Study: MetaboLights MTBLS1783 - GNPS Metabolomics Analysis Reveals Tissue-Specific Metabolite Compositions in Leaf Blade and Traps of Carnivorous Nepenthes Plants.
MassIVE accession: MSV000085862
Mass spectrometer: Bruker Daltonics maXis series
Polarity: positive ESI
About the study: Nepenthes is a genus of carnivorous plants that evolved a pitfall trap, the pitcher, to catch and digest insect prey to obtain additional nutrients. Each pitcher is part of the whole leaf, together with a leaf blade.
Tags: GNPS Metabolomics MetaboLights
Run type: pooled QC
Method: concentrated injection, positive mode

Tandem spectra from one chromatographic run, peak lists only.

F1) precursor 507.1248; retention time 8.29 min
(153.0162 5%)  (207.0435 17%)  (282.1046 5%)  (317.0791 29%)  (319.0843 6%)  (344.9759 6%)  (345.0758 100%)  (346.0796 23%)  (347.0778 5%)  (507.1263 14%)

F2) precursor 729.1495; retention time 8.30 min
(127.0414 21%)  (139.0381 17%)  (153.0184 100%)  (189.0170 20%)  (247.0587 29%)  (271.0577 19%)  (272.0646 15%)  (289.0683 30%)  (299.0544 15%)  (409.0968 19%)

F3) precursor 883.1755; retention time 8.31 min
(123.0452 18%)  (139.0411 14%)  (153.0182 100%)  (154.0228 15%)  (247.0579 38%)  (271.0590 45%)  (272.0638 15%)  (283.0604 16%)  (331.0453 14%)  (441.0817 25%)

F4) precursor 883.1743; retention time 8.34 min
(123.0435 42%)  (151.0383 10%)  (153.0184 100%)  (154.0205 9%)  (247.0609 27%)  (271.0604 62%)  (272.0619 10%)  (421.0890 10%)  (441.0833 20%)  (442.0880 9%)

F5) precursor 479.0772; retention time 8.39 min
(95.0121 10%)  (159.0347 13%)  (184.9923 8%)  (201.0498 9%)  (214.0886 9%)  (216.0717 10%)  (267.0849 9%)  (303.0485 100%)  (307.0597 16%)  (317.0639 16%)

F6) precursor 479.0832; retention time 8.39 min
(84.0453 10%)  (85.0269 10%)  (123.0429 17%)  (159.0243 15%)  (229.0444 26%)  (281.0784 9%)  (302.0435 22%)  (303.0497 100%)  (304.0526 21%)  (317.0615 22%)

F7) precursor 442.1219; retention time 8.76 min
(123.0416 7%)  (135.0433 10%)  (139.0392 100%)  (140.0404 7%)  (151.0370 14%)  (153.0182 72%)  (154.0208 12%)  (179.0343 10%)  (271.0604 9%)  (331.0480 10%)

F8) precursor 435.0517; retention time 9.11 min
(145.0628 27%)  (245.9979 25%)  (247.9770 55%)  (254.9855 17%)  (257.9709 34%)  (261.9532 24%)  (261.9922 30%)  (272.9922 19%)  (417.0393 100%)  (435.0552 28%)

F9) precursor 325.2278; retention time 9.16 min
(72.9352 13%)  (86.0953 83%)  (91.0537 100%)  (91.0691 14%)  (232.9907 13%)  (233.1659 33%)  (242.9842 21%)  (244.9919 21%)  (260.9867 15%)  (270.9780 17%)

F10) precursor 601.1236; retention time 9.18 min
(85.0340 11%)  (153.0177 100%)  (299.0836 10%)  (300.0803 9%)  (303.0425 17%)  (315.0575 9%)  (345.0570 19%)  (395.0768 11%)  (431.1120 11%)  (497.0714 11%)

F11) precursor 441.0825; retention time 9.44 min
(127.0394 8%)  (135.0433 7%)  (137.0590 8%)  (151.0781 7%)  (153.0188 100%)  (169.9126 7%)  (179.0326 17%)  (197.0811 8%)  (271.0584 20%)  (273.0715 8%)

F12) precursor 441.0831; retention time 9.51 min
(105.0307 6%)  (151.0726 9%)  (153.0181 100%)  (153.0432 6%)  (165.0878 5%)  (179.0347 15%)  (211.0375 5%)  (243.0644 9%)  (271.0620 12%)  (297.2566 5%)
